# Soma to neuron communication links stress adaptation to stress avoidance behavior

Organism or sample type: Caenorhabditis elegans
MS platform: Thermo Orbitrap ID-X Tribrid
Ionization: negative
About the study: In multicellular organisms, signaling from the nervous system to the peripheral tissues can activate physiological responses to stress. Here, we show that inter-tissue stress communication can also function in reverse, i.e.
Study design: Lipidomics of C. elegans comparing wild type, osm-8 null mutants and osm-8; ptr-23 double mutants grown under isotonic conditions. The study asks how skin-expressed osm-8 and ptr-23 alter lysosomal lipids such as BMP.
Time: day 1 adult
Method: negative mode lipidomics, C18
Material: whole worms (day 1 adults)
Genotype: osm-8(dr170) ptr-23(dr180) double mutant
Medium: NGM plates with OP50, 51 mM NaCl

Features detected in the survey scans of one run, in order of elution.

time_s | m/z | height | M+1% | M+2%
580 | 792.518 | 1.5e5 | 53 | -
580 | 381.373 | 8.7e4 | - | -
580 | 685.480 | 6.9e4 | - | -
580 | 469.244 | 5.4e4 | - | -
580 | 274.101 | 5.0e4 | - | -
582 | 762.506 | 1.1e5 | 64 | -
582 | 760.512 | 9.8e4 | 61 | -
582 | 822.548 | 9.3e4 | - | -
582 | 459.186 | 4.6e4 | - | -
583 | 884.561 | 1.2e5 | 43 | -
583 | 788.544 | 6.4e4 | - | -
585 | 934.577 | 1.2e5 | 68 | -
585 | 297.207 | 8.0e4 | - | -
585 | 587.307 | 4.5e4 | - | -
586 | 577.286 | 5.1e4 | - | -
586 | 806.534 | 4.7e4 | - | -
588 | 735.496 | 9.7e4 | - | -
588 | 284.122 | 5.4e4 | - | -
589 | 878.590 | 1.7e5 | 61 | -
589 | 922.577 | 1.6e5 | - | -
589 | 752.522 | 1.3e5 | - | -
589 | 589.286 | 4.5e4 | - | -
591 | 772.512 | 1.8e5 | 54 | -
591 | 742.537 | 6.4e4 | - | -
592 | 747.496 | 3.9e5 | 59 | -
592 | 349.186 | 5.5e4 | - | -
592 | 794.496 | 4.9e4 | - | -
594 | 972.593 | 1.6e5 | 58 | -
594 | 700.323 | 1.3e5 | - | -
596 | 739.479 | 1.4e5 | - | -
596 | 389.254 | 4.6e4 | - | -
596 | 893.565 | 4.4e4 | - | -
596 | 321.192 | 4.3e4 | - | -
597 | 897.548 | 1.9e5 | 57 | -
597 | 876.574 | 5.5e4 | - | -
597 | 740.522 | 4.8e4 | - | -
597 | 517.228 | 4.7e4 | - | -
599 | 686.475 | 3.1e5 | - | -
599 | 788.522 | 2.1e5 | 44 | -
599 | 507.244 | 6.4e4 | - | -
599 | 365.267 | 5.6e4 | - | -
602 | 810.528 | 1.4e5 | - | -
602 | 369.264 | 9.0e4 | - | -
602 | 723.496 | 8.2e4 | - | -
603 | 818.494 | 2.0e5 | 55 | -
603 | 761.580 | 1.3e5 | - | -
603 | 1480.038 | 1.2e5 | 115 | -
603 | 884.562 | 1.2e5 | - | -
603 | 766.538 | 1.0e5 | - | -
603 | 559.312 | 7.2e4 | - | -
603 | 376.205 | 5.2e4 | - | -
603 | 603.302 | 4.5e4 | - | -
603 | 270.215 | 4.5e4 | - | -
603 | 437.239 | 4.4e4 | - | -
605 | 733.502 | 1.3e5 | - | -
605 | 1474.994 | 8.8e4 | - | -
605 | 529.265 | 7.7e4 | - | -
605 | 885.545 | 7.3e4 | - | -
605 | 685.481 | 6.5e4 | - | -
605 | 485.311 | 5.5e4 | - | -
605 | 367.212 | 4.7e4 | - | -
606 | 401.218 | 1.9e5 | - | -
606 | 728.522 | 1.7e5 | 47 | -
606 | 756.517 | 1.3e5 | - | -
606 | 457.244 | 1.3e5 | - | -
606 | 271.228 | 8.3e4 | - | -
606 | 483.332 | 6.2e4 | - | -
606 | 415.306 | 5.9e4 | - | -
606 | 381.300 | 5.8e4 | - | -
606 | 301.093 | 5.6e4 | - | -
606 | 707.365 | 5.2e4 | - | -
606 | 469.317 | 4.9e4 | - | -
606 | 469.244 | 4.7e4 | - | -
606 | 411.275 | 4.5e4 | - | -
606 | 477.197 | 4.4e4 | - | -
606 | 543.317 | 4.4e4 | - | -
608 | 585.298 | 1.8e5 | - | -
608 | 778.538 | 1.5e5 | 51 | -
608 | 371.207 | 1.4e5 | - | -
608 | 621.305 | 1.2e5 | - | -
608 | 699.321 | 1.0e5 | - | -
608 | 387.275 | 8.9e4 | - | -
608 | 455.228 | 8.1e4 | - | -
608 | 339.254 | 7.6e4 | - | -
608 | 347.207 | 7.4e4 | - | -
608 | 340.293 | 7.1e4 | - | -
608 | 520.284 | 6.3e4 | - | -
608 | 563.307 | 5.2e4 | - | -
608 | 511.364 | 4.7e4 | - | -
608 | 563.270 | 4.5e4 | - | -
609 | 648.324 | 3.9e5 | 59 | 15
609 | 711.496 | 2.7e5 | - | -
609 | 844.509 | 2.1e5 | 47 | -
609 | 589.322 | 1.7e5 | 56 | -
609 | 1348.842 | 1.6e5 | 92 | -
609 | 759.517 | 1.4e5 | - | -
609 | 667.331 | 1.4e5 | - | -
609 | 569.296 | 1.0e5 | - | -
609 | 641.090 | 9.5e4 | - | -
609 | 661.344 | 9.0e4 | - | -
609 | 471.259 | 8.7e4 | - | -
609 | 669.473 | 7.9e4 | - | -
609 | 631.333 | 6.8e4 | - | -
609 | 673.344 | 6.3e4 | - | -
609 | 573.328 | 6.0e4 | - | -
609 | 443.247 | 6.0e4 | - | -
609 | 798.527 | 5.9e4 | - | -
609 | 499.327 | 5.3e4 | - | -
609 | 367.176 | 4.8e4 | - | -
609 | 331.212 | 4.7e4 | - | -
609 | 373.259 | 4.6e4 | - | -
609 | 417.285 | 4.4e4 | - | -
611 | 712.491 | 3.8e5 | 41 | -
611 | 731.386 | 2.0e5 | 42 | -
611 | 739.572 | 1.6e5 | 50 | -
611 | 673.480 | 1.0e5 | - | -
611 | 745.401 | 9.9e4 | - | -
611 | 519.244 | 8.7e4 | - | -
611 | 793.607 | 7.2e4 | - | -
611 | 692.322 | 7.1e4 | - | -
611 | 441.322 | 7.0e4 | - | -
611 | 559.276 | 6.2e4 | - | -
611 | 427.270 | 6.0e4 | - | -
611 | 344.179 | 5.5e4 | - | -
611 | 471.332 | 5.3e4 | - | -
611 | 605.318 | 5.1e4 | - | -
611 | 371.134 | 5.0e4 | - | -
611 | 557.332 | 4.9e4 | - | -
611 | 509.260 | 4.7e4 | - | -
611 | 401.290 | 4.6e4 | - | -
611 | 835.532 | 4.6e4 | - | -
614 | 724.514 | 1.3e5 | 50 | -
614 | 779.485 | 9.6e4 | - | -
614 | 445.280 | 7.3e4 | - | -
614 | 362.190 | 4.5e4 | - | -
614 | 467.337 | 4.3e4 | - | -
615 | 725.593 | 1.1e5 | - | -
615 | 838.558 | 8.2e4 | - | -
615 | 478.237 | 5.4e4 | - | -
615 | 474.242 | 5.1e4 | - | -
617 | 861.548 | 3.4e5 | 52 | -
617 | 934.577 | 1.6e5 | 57 | -
617 | 705.473 | 1.2e5 | - | -
617 | 722.463 | 6.1e4 | - | -
617 | 257.212 | 5.6e4 | - | -
617 | 383.316 | 5.0e4 | - | -
617 | 809.515 | 5.0e4 | - | -
618 | 790.559 | 3.4e5 | - | -
618 | 507.280 | 4.6e4 | - | -
620 | 897.548 | 1.8e5 | 72 | -
620 | 910.577 | 8.0e4 | - | -
620 | 469.353 | 5.6e4 | - | -
620 | 330.164 | 4.9e4 | - | -
620 | 513.306 | 4.7e4 | - | -
621 | 659.546 | 2.3e5 | 40 | -
621 | 361.223 | 1.3e5 | - | -
621 | 685.480 | 1.3e5 | 46 | -
621 | 399.238 | 1.2e5 | - | -
621 | 476.258 | 5.8e4 | - | -
621 | 543.280 | 5.6e4 | - | -
621 | 274.101 | 4.9e4 | - | -
621 | 429.321 | 4.5e4 | - | -
621 | 469.244 | 4.3e4 | - | -
623 | 808.512 | 9.4e4 | - | -
623 | 389.254 | 5.1e4 | - | -
623 | 507.244 | 5.1e4 | - | -
623 | 577.286 | 4.8e4 | - | -
624 | 724.491 | 2.1e5 | - | -
624 | 791.590 | 1.0e5 | - | -
624 | 297.047 | 1.0e5 | - | -
624 | 869.558 | 6.6e4 | - | -
624 | 533.332 | 4.5e4 | - | -
624 | 483.368 | 4.5e4 | - | -
626 | 948.593 | 3.0e5 | 58 | 20
626 | 313.078 | 2.9e5 | - | -
626 | 253.181 | 4.9e4 | - | -
626 | 284.122 | 4.5e4 | - | -
626 | 549.525 | 4.5e4 | - | -
628 | 849.619 | 2.0e5 | 51 | -
628 | 760.512 | 1.6e5 | 52 | -
628 | 764.543 | 8.5e4 | - | -
628 | 337.236 | 4.7e4 | - | -
629 | 787.629 | 3.2e5 | 39 | -
629 | 427.233 | 8.0e4 | - | -
629 | 728.523 | 7.6e4 | - | -
632 | 467.446 | 2.8e5 | 39 | -
632 | 700.323 | 2.6e5 | 27 | -
632 | 598.305 | 1.6e5 | 39 | 35
632 | 766.537 | 9.7e4 | 71 | -
632 | 323.150 | 5.3e4 | - | -
634 | 786.528 | 3.1e5 | 58 | -
634 | 910.577 | 2.2e5 | 61 | -
634 | 453.394 | 9.8e4 | - | -
634 | 735.496 | 9.8e4 | - | -
634 | 421.329 | 9.7e4 | - | -
634 | 589.286 | 5.0e4 | - | -
634 | 273.978 | 4.8e4 | - | -
635 | 788.522 | 3.8e5 | 48 | -
635 | 814.559 | 1.2e5 | 39 | -
635 | 776.522 | 7.8e4 | - | -
635 | 270.252 | 4.8e4 | - | -
635 | 873.565 | 4.8e4 | - | -
635 | 309.280 | 4.5e4 | - | -
637 | 499.473 | 8.0e4 | - | -
637 | 457.317 | 6.3e4 | - | -
637 | 499.327 | 5.3e4 | - | -
637 | 469.317 | 4.5e4 | - | -
637 | 302.169 | 4.4e4 | - | -
638 | 885.548 | 3.7e5 | 50 | 17
638 | 339.217 | 4.8e4 | - | -
640 | 778.538 | 1.7e5 | 56 | -
640 | 795.646 | 1.5e5 | - | -
640 | 519.317 | 6.9e4 | - | -
640 | 416.200 | 5.4e4 | - | -
640 | 831.549 | 4.3e4 | - | -
641 | 410.363 | 3.3e5 | 25 | -
641 | 754.537 | 9.0e4 | 54 | -
641 | 878.653 | 7.8e4 | - | -
641 | 872.562 | 7.3e4 | - | -
641 | 439.306 | 4.7e4 | - | -
641 | 437.239 | 4.6e4 | - | -
643 | 743.486 | 1.0e5 | - | -
643 | 798.528 | 6.3e4 | - | -
643 | 782.533 | 5.3e4 | - | -
644 | 737.512 | 1.6e5 | - | -
644 | 794.494 | 1.2e5 | - | -
644 | 671.546 | 1.1e5 | - | -
646 | 744.518 | 1.0e5 | 40 | -
646 | 662.476 | 9.3e4 | - | -
646 | 707.488 | 7.2e4 | - | -
647 | 747.517 | 1.3e5 | 44 | 87
647 | 820.510 | 1.2e5 | - | -
649 | 770.533 | 1.9e5 | 40 | -
649 | 898.577 | 1.6e5 | 41 | -
649 | 664.396 | 6.6e4 | - | -
649 | 365.267 | 5.9e4 | - | -
649 | 353.306 | 5.2e4 | - | -
649 | 281.103 | 5.2e4 | - | -
649 | 288.117 | 4.9e4 | - | -
649 | 309.134 | 4.3e4 | - | -
650 | 792.553 | 1.7e5 | 65 | -
650 | 316.148 | 6.8e4 | - | -
650 | 591.302 | 6.3e4 | - | -
650 | 300.153 | 5.6e4 | - | -
650 | 301.093 | 5.4e4 | - | -
650 | 455.374 | 4.5e4 | - | -
650 | 557.333 | 4.4e4 | - | -
650 | 362.190 | 4.4e4 | - | -
652 | 415.233 | 1.9e5 | - | -
652 | 375.238 | 7.1e4 | - | -
652 | 405.249 | 6.1e4 | - | -
653 | 373.186 | 3.5e5 | - | -
653 | 459.296 | 6.5e4 | - | -
653 | 469.316 | 5.0e4 | - | -
653 | 497.384 | 4.5e4 | - | -
653 | 327.108 | 4.5e4 | - | -
653 | 479.249 | 4.5e4 | - | -
655 | 832.510 | 3.5e5 | 47 | -
655 | 861.548 | 1.4e5 | - | -
655 | 299.223 | 8.8e4 | - | -
655 | 784.549 | 6.1e4 | - | -
655 | 369.228 | 5.9e4 | - | -
655 | 469.353 | 5.8e4 | - | -
655 | 453.358 | 5.7e4 | - | -
655 | 573.328 | 5.7e4 | - | -
655 | 491.213 | 4.7e4 | - | -
656 | 289.093 | 5.8e4 | - | -
656 | 499.327 | 5.7e4 | - | -
656 | 399.311 | 4.4e4 | - | -
658 | 345.228 | 1.1e5 | - | -
658 | 517.228 | 4.8e4 | - | -
658 | 371.134 | 4.7e4 | - | -
659 | 700.323 | 3.2e5 | 35 | -
659 | 948.593 | 1.4e5 | 52 | -
659 | 425.399 | 1.3e5 | - | -
659 | 824.543 | 6.8e4 | - | -
659 | 651.251 | 6.4e4 | - | -
659 | 521.260 | 6.2e4 | - | -
659 | 478.237 | 4.9e4 | - | -
659 | 367.176 | 4.6e4 | - | -
659 | 395.192 | 4.4e4 | - | -
661 | 455.301 | 4.8e4 | - | -
661 | 744.553 | 4.5e4 | - | -
663 | 754.538 | 3.9e5 | 44 | -
663 | 716.523 | 8.5e4 | - | -
663 | 778.538 | 7.0e4 | - | -
663 | 280.236 | 6.0e4 | - | -
663 | 520.284 | 4.9e4 | - | -
663 | 585.328 | 4.3e4 | - | -
664 | 699.496 | 3.9e5 | - | -
664 | 297.098 | 4.4e4 | - | -
664 | 603.338 | 4.3e4 | - | -
666 | 864.574 | 1.6e5 | 52 | -
667 | 960.593 | 2.8e5 | 55 | 19
667 | 881.565 | 5.7e4 | - | -
669 | 657.473 | 1.7e5 | 54 | -
669 | 812.543 | 1.1e5 | 52 | -
669 | 846.525 | 4.5e4 | - | -
670 | 662.476 | 3.7e5 | 40 | -
670 | 664.396 | 2.7e5 | 47 | -
670 | 365.267 | 6.0e4 | - | -
670 | 476.258 | 4.9e4 | - | -
670 | 474.242 | 4.5e4 | - | -
672 | 898.577 | 9.3e4 | - | -
672 | 481.426 | 5.1e4 | - | -
672 | 469.244 | 4.9e4 | - | -
672 | 605.317 | 4.4e4 | - | -
673 | 774.528 | 3.8e5 | 60 | -
673 | 936.593 | 1.7e5 | 56 | -
673 | 311.150 | 1.0e5 | - | -
673 | 487.291 | 7.8e4 | - | -
673 | 573.291 | 4.9e4 | - | -
673 | 327.108 | 4.6e4 | - | -
675 | 742.538 | 1.2e5 | 44 | -
675 | 387.238 | 8.8e4 | - | -
675 | 321.192 | 5.2e4 | - | -
675 | 270.215 | 4.7e4 | - | -
675 | 551.307 | 4.6e4 | - | -
675 | 497.348 | 4.5e4 | - | -
676 | 778.559 | 3.3e5 | 52 | -
676 | 746.512 | 2.5e5 | 60 | -
676 | 311.259 | 9.2e4 | - | -
676 | 700.490 | 8.0e4 | 53 | -
676 | 331.212 | 6.3e4 | - | -
676 | 409.295 | 5.4e4 | - | -
676 | 557.296 | 4.7e4 | - | -
676 | 545.333 | 4.5e4 | - | -
676 | 402.221 | 4.4e4 | - | -
676 | 460.263 | 4.3e4 | - | -
678 | 775.596 | 1.6e5 | 45 | -
678 | 832.510 | 9.7e4 | - | -
678 | 415.306 | 5.1e4 | - | -
678 | 290.132 | 4.4e4 | - | -
679 | 683.488 | 8.7e4 | - | -
679 | 796.549 | 6.7e4 | - | -
679 | 749.511 | 5.2e4 | - | -
679 | 371.134 | 5.2e4 | - | -
679 | 254.220 | 4.3e4 | - | -
681 | 563.468 | 1.9e5 | 32 | -
681 | 1472.069 | 9.4e4 | 96 | 40
684 | 790.559 | 5.5e4 | - | -
684 | 420.232 | 5.2e4 | - | -
684 | 274.101 | 4.3e4 | - | -
685 | 924.593 | 2.3e5 | 52 | -
685 | 792.553 | 1.8e5 | 63 | -
685 | 757.501 | 8.4e4 | - | -
685 | 845.565 | 7.3e4 | - | -
685 | 267.160 | 5.8e4 | - | -
685 | 577.323 | 5.2e4 | - | -
685 | 499.327 | 4.5e4 | - | -
687 | 881.609 | 1.4e5 | - | -
687 | 886.578 | 1.1e5 | 66 | -
687 | 587.489 | 9.1e4 | - | -
687 | 273.978 | 4.8e4 | - | -
687 | 349.186 | 4.8e4 | - | -
688 | 892.605 | 1.3e5 | - | -
688 | 770.494 | 6.1e4 | - | -
690 | 804.553 | 3.8e5 | 55 | -
690 | 353.342 | 2.5e5 | - | -
690 | 559.348 | 6.2e4 | - | -
691 | 808.549 | 1.2e5 | 45 | -
691 | 758.532 | 8.6e4 | - | -
691 | 404.200 | 5.3e4 | - | -
691 | 295.155 | 4.8e4 | - | -
691 | 671.489 | 4.7e4 | - | -
693 | 790.538 | 1.3e5 | 44 | -
693 | 824.543 | 9.3e4 | - | -
693 | 513.306 | 4.4e4 | - | -
694 | 802.559 | 1.1e5 | 37 | -
694 | 819.550 | 7.6e4 | 53 | -
694 | 1484.068 | 7.3e4 | 98 | -
694 | 323.150 | 4.7e4 | - | -
698 | 898.577 | 3.3e5 | 50 | -
698 | 655.551 | 2.2e5 | 44 | -
698 | 770.533 | 5.7e4 | - | -
699 | 555.384 | 3.7e5 | 43 | -
699 | 774.528 | 7.7e4 | - | -
701 | 788.588 | 8.4e4 | - | -
701 | 780.553 | 8.3e4 | - | -
701 | 748.527 | 7.2e4 | 71 | -
701 | 427.342 | 5.3e4 | - | -
701 | 557.296 | 4.6e4 | - | -
701 | 416.200 | 4.3e4 | - | -
702 | 846.525 | 1.4e5 | - | -
702 | 725.512 | 6.5e4 | - | -
702 | 402.221 | 4.6e4 | - | -
702 | 563.270 | 4.5e4 | - | -
704 | 660.541 | 1.8e5 | - | -
704 | 936.593 | 1.1e5 | - | -
704 | 719.582 | 7.6e4 | - | -
704 | 669.530 | 7.5e4 | - | -
704 | 365.267 | 7.1e4 | - | -
704 | 725.593 | 5.1e4 | - | -
704 | 521.260 | 5.0e4 | - | -
705 | 643.551 | 1.5e5 | 52 | -
705 | 645.473 | 1.3e5 | - | -
705 | 687.496 | 1.0e5 | - | -
705 | 509.457 | 7.0e4 | - | -
705 | 467.374 | 6.0e4 | - | -
705 | 525.379 | 5.0e4 | - | -
